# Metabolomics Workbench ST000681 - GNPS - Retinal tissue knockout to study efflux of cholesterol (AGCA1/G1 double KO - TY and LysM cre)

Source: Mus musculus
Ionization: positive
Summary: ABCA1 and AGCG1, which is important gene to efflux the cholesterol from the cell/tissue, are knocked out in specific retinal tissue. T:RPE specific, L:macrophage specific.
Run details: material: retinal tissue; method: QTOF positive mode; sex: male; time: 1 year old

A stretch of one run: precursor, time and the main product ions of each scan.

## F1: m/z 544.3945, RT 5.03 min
mz|rel. int.
544.3968|1000
491.3954|492
301.1353|327
425.3309|297
383.3248|243
445.3653|243
350.3407|182
426.3077|165
412.2987|147
491.2605|144
491.4572|133
426.3472|124
491.3760|118
412.3981|117
395.2592|114
409.2926|106
425.3674|103
491.3541|98
474.3048|98
445.2314|84
409.3952|84
165.0870|77

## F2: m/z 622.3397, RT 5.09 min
mz|rel. int.
605.3206|1000
605.4200|560
119.0842|559
478.3900|441
493.1907|328
510.1898|223
549.2598|208
520.4399|144
520.3400|142
566.2370|113
437.1396|103
520.3657|88
454.1305|72
471.3491|70
280.1194|69
485.3466|68
478.2608|64
272.2029|61
279.1189|61
509.1822|56
381.0610|54
478.3231|54

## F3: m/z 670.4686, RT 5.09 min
mz|rel. int.
622.3162|1000
605.3115|600
605.4297|330
622.4438|206
653.4641|205
493.1929|173
119.0854|167
519.3644|157
478.3882|144
549.2514|135
385.2981|96
653.4299|82
510.2033|81
510.1800|75
437.1287|71
566.2465|69
509.1789|51
239.2337|48
520.4462|45
471.3523|42
520.3751|42

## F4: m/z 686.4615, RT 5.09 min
mz|rel. int.
391.2827|1000
605.3161|578
622.3189|540
279.1582|414
653.4663|408
670.4918|372
149.0226|350
622.4464|283
519.3676|226
493.1856|194
605.4163|179
622.2957|171
385.2978|160
478.3956|133
549.2538|117
205.0860|99
167.0349|80
510.1860|79
501.3584|70
239.2367|65
437.1166|57
520.3554|55

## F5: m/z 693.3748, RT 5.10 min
mz|rel. int.
391.2849|1000
605.3146|533
622.3225|511
149.0232|340
279.1600|318
670.4700|220
622.4399|207
653.4514|189
510.1948|185
605.4187|174
653.4789|172
478.3870|147
686.4756|135
549.2480|116
167.0342|116
686.5443|110
385.2976|104
670.5574|99
205.0868|84
414.2705|72
519.3624|71
566.2576|69

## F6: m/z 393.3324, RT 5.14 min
mz|rel. int.
352.3569|1000
149.0228|341
150.0252|307
151.0284|203
352.2352|66
167.0352|54
168.0353|53

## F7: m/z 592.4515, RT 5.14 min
mz|rel. int.
592.4509|1000
352.3572|204
433.3310|124
149.0226|111
393.2919|39
150.0274|35
352.2383|24
151.0256|22
289.1820|17
393.3250|15
275.1624|14
281.1590|11
168.0370|9
416.2027|9
167.0329|8

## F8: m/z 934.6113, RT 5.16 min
mz|rel. int.
623.5043|1000
852.5569|524
900.5562|188
883.5322|159
876.5562|135

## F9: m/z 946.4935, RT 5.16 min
mz|rel. int.
623.5023|1000
852.5518|658
934.6365|542
876.5477|436
946.4935|436
531.2143|229
900.5575|195
883.5342|164
749.4296|106
859.4646|71
693.3622|50
637.3047|41

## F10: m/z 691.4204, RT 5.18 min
mz|rel. int.
623.5022|1000
413.2650|593
691.4202|235
301.1414|214
623.3174|85

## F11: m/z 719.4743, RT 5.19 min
mz|rel. int.
700.4917|1000
413.2667|658
623.5025|642
219.1735|631
719.4664|608
702.4489|401
691.4258|227
301.1417|201
184.0727|125
641.4176|108
517.4205|95
700.5797|90
496.2797|75
441.2965|60
691.3813|59
701.5566|54
623.3209|42
497.2912|40

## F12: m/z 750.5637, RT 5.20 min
mz|rel. int.
750.5601|1000
719.4675|502
219.1734|248
702.4525|236
184.0724|229
719.5807|210
700.4977|195
623.5084|161
413.2630|156
691.4296|114
700.4652|45
301.1391|39
496.3356|36
496.2881|33
700.5588|32
497.2830|29
623.3166|26
641.3970|23
701.5453|20

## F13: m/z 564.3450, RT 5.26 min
mz|rel. int.
301.1408|1000
564.3459|407
219.1739|328
346.1742|204
260.1654|94
429.2346|90
412.2953|87
412.4167|85
412.3757|81
547.4088|51
395.3847|51
395.2742|47
297.2783|41
230.2471|40

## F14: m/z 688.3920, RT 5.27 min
mz|rel. int.
301.1418|1000
219.1735|934
564.3440|674
346.1738|365
163.1130|221
260.1632|218
632.3449|129
412.4004|126
632.3179|120
688.3881|100
412.2881|93
429.2393|84
179.1066|84
203.1391|58
395.2742|56
279.1613|42
392.2876|41
564.4575|41

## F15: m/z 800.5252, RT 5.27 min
mz|rel. int.
736.5305|1000
800.5254|445
782.5141|392
564.3473|83
219.1746|68
718.5206|59

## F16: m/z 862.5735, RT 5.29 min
mz|rel. int.
859.5792|1000
828.5565|498
822.5047|217
599.5038|195
862.5752|135

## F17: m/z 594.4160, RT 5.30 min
mz|rel. int.
523.2603|1000
159.0805|748
235.1685|361
215.0805|156
177.0916|134
594.4166|123
277.2166|121
577.3843|115
119.0852|105
523.4918|96
253.1211|92
523.3401|91
443.3248|87
523.3663|66
443.2961|56
309.2441|56
159.0162|55
133.0643|53
131.0826|49
144.0547|44
277.1743|43
159.0244|43

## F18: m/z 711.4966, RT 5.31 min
mz|rel. int.
711.4940|1000
704.5245|350
701.5594|192
184.0733|88
59.0627|62
653.4442|22

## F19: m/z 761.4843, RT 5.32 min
mz|rel. int.
711.4966|1000
704.5200|210
701.5624|101
576.5021|90

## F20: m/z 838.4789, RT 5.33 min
mz|rel. int.
649.5187|1000
834.5232|872
693.4883|304
623.5060|302
838.4786|300
780.5389|160
812.5325|98
810.5070|48

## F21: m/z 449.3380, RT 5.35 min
mz|rel. int.
59.0626|1000
449.3402|257
149.0240|109
235.1683|72
337.2169|54

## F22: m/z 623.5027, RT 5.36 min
mz|rel. int.
621.3474|1000
623.5009|275
415.1787|64
449.3419|51
509.1855|47
478.3923|42

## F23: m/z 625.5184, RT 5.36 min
mz|rel. int.
625.5200|1000
621.3464|616
623.5044|291
623.3582|110
339.2900|100
509.1903|29
415.1825|28

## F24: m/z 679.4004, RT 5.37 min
mz|rel. int.
625.5184|1000
621.3426|446
623.5042|172
59.0626|134
339.2876|96
623.3498|56

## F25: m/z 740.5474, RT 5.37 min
mz|rel. int.
689.5625|1000
740.5472|552
184.0722|309
717.5886|184
679.3772|153
88.1129|97

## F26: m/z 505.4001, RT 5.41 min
mz|rel. int.
413.2669|1000
447.3461|759
149.0224|625
59.0628|431
391.2834|221
429.3755|151
307.1947|94
289.1802|84
279.1577|46
167.0332|46

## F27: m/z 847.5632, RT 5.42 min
mz|rel. int.
804.5554|1000
184.0733|229
599.5027|152
847.5547|44

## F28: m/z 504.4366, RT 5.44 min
mz|rel. int.
429.3722|1000
165.0906|310
469.3407|164
463.3760|136
469.3778|129
211.0953|116
498.4222|79
463.4003|48
498.3981|44
498.3550|41

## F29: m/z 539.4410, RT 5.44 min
mz|rel. int.
429.3753|1000
165.0904|199
463.3775|191
504.4399|188
469.3480|174
469.3799|165
211.0968|66
504.3606|63
504.3967|47

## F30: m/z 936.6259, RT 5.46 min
mz|rel. int.
878.5713|1000
936.6251|304
900.5554|122
184.0735|89
717.4881|41

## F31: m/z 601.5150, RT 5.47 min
mz|rel. int.
599.5014|1000
601.5174|342
313.2675|104
203.1756|42

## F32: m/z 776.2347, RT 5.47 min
mz|rel. int.
599.5051|1000
601.5201|742
776.2238|295
371.1033|227
445.1193|213
355.0679|190
429.0919|143
299.0576|129
313.2737|115
741.2225|86
359.0311|74
503.1205|62
223.0662|43

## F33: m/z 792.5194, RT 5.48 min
mz|rel. int.
792.5242|1000
599.5055|778
385.2735|605
601.5173|427
776.2275|374
371.1027|261
355.0697|236
503.1081|127
445.1177|119
310.2746|113
776.5189|110
429.0855|103
299.0630|97
776.2690|84
184.0721|72
359.0277|71
313.2715|67
223.0656|63
408.2498|56
415.0388|52
373.0774|52
603.5412|51

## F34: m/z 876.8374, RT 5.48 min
mz|rel. int.
675.5351|1000
860.5482|748
792.5219|285
599.5047|167
385.2785|135
776.2308|95

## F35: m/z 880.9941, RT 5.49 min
mz|rel. int.
184.0730|1000
185.0762|277
186.0775|119
675.5383|59
860.5463|53
696.5045|46
877.7663|42

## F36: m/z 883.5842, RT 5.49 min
mz|rel. int.
883.5843|1000
880.5783|962
881.5807|609
184.0732|303
698.5206|195
185.0761|102
186.0770|71

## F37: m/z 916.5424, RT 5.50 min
mz|rel. int.
916.5297|1000
883.5857|980
880.5749|335
698.5178|225
857.4483|179
881.5814|179
883.5088|51
184.0742|44

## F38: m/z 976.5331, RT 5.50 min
mz|rel. int.
916.5278|1000
976.5395|882
883.5840|422
857.4525|212
880.5779|104
881.5817|63
698.5240|57

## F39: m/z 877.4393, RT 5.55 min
mz|rel. int.
692.5205|1000
184.0719|298
694.4924|268
818.4848|245
600.5071|108
854.5676|98
693.4820|46
649.5223|45
860.5460|43

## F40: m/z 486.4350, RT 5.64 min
mz|rel. int.
199.0939|1000
71.0866|677
59.0685|653
469.4016|614
88.1147|532
184.9489|385
59.0615|363
115.0400|304
57.0682|178

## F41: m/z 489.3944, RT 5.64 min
mz|rel. int.
489.3889|1000
429.3673|909
486.4341|738
177.0901|332
131.0859|314
486.2977|163
469.3711|120
149.0920|90
247.1703|87
133.0744|85
191.1363|77
469.3949|60
137.0917|43

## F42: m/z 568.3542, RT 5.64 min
mz|rel. int.
551.3289|1000
495.2619|429
439.2061|349
486.4292|250
489.4021|236
429.3768|180
383.1414|136
469.4018|116
568.3517|89
327.0815|84
177.0909|60

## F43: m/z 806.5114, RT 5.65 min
mz|rel. int.
756.5545|1000
184.0726|513
185.0758|83
695.5020|72
220.1769|42

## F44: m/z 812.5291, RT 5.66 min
mz|rel. int.
806.5554|1000
812.5311|398
671.5043|204
627.5341|170
756.5530|140
184.0735|122

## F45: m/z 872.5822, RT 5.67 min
mz|rel. int.
858.5081|1000
717.4871|325
872.5821|281
815.4601|147
830.5709|144
184.0728|43

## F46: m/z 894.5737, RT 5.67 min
mz|rel. int.
858.5051|1000
872.5828|554
894.5760|488
836.5212|370
695.5023|327
717.4867|270
815.4667|132
830.5688|120
184.0726|62

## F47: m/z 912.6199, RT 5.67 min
mz|rel. int.
858.5060|1000
695.5014|723
894.5735|714
836.5242|677
872.5815|583
727.5535|465
854.5745|382
717.4874|248
830.5643|99
726.5533|81
815.4678|77
184.0723|77

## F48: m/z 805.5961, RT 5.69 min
mz|rel. int.
792.5565|1000
184.0725|542
185.0756|52
762.5128|44

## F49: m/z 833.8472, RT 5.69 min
mz|rel. int.
805.5617|1000
184.0728|218
792.5529|171

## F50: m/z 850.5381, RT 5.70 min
mz|rel. int.
805.5605|1000
833.5787|442
792.5557|324
184.0730|133
695.5013|93
850.5297|88
834.5604|45

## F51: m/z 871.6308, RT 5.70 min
mz|rel. int.
805.5585|1000
792.5505|484
850.5739|467
833.5816|336
695.5033|226
184.0731|134
871.6258|80

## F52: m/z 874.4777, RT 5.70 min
mz|rel. int.
805.5623|1000
850.5756|446
792.5601|415
833.5840|351
695.5066|209
874.4816|144
871.6154|70
184.0733|65
649.5175|50

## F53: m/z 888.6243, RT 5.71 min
mz|rel. int.
880.5873|1000
830.5703|272
184.0727|249
888.6143|91

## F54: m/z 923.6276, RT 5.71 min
mz|rel. int.
880.5843|1000
830.5661|733
888.6027|141
184.0724|110
695.5051|78
836.5284|74
703.5573|60

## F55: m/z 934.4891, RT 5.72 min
mz|rel. int.
880.5837|1000
830.5688|663
874.4708|207
695.5073|189
836.5211|177
888.6221|124
923.6400|102
503.1893|57

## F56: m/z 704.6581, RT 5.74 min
mz|rel. int.
184.0726|1000
185.0747|461
686.5688|210
702.3363|93
124.9996|76
184.9609|61
184.8558|57

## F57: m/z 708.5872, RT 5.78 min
mz|rel. int.
184.0731|1000
706.5438|572
185.0762|238
186.0777|122

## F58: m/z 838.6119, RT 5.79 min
mz|rel. int.
653.5410|1000
697.5193|457
652.5396|332
651.5354|227
780.5570|51

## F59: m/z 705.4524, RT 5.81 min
mz|rel. int.
184.0729|1000
185.0758|439
186.0772|210
687.5715|65
698.5048|54
703.3340|45

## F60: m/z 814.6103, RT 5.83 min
mz|rel. int.
671.5063|1000
812.5291|1000
756.5571|646
673.5127|299
627.5337|256
184.0726|108
629.5449|81
385.2751|69

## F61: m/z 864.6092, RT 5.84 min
mz|rel. int.
651.5364|1000
806.5729|108
341.3073|41

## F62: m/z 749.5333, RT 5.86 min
mz|rel. int.
730.5945|1000
184.0733|562
577.5206|543
185.0764|70

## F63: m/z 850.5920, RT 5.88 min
mz|rel. int.
699.5276|1000
850.5901|882
840.5504|851
651.5351|399
832.5839|129
698.5238|120
184.0726|103
655.5488|77
697.5220|73
782.5670|46
653.5408|42
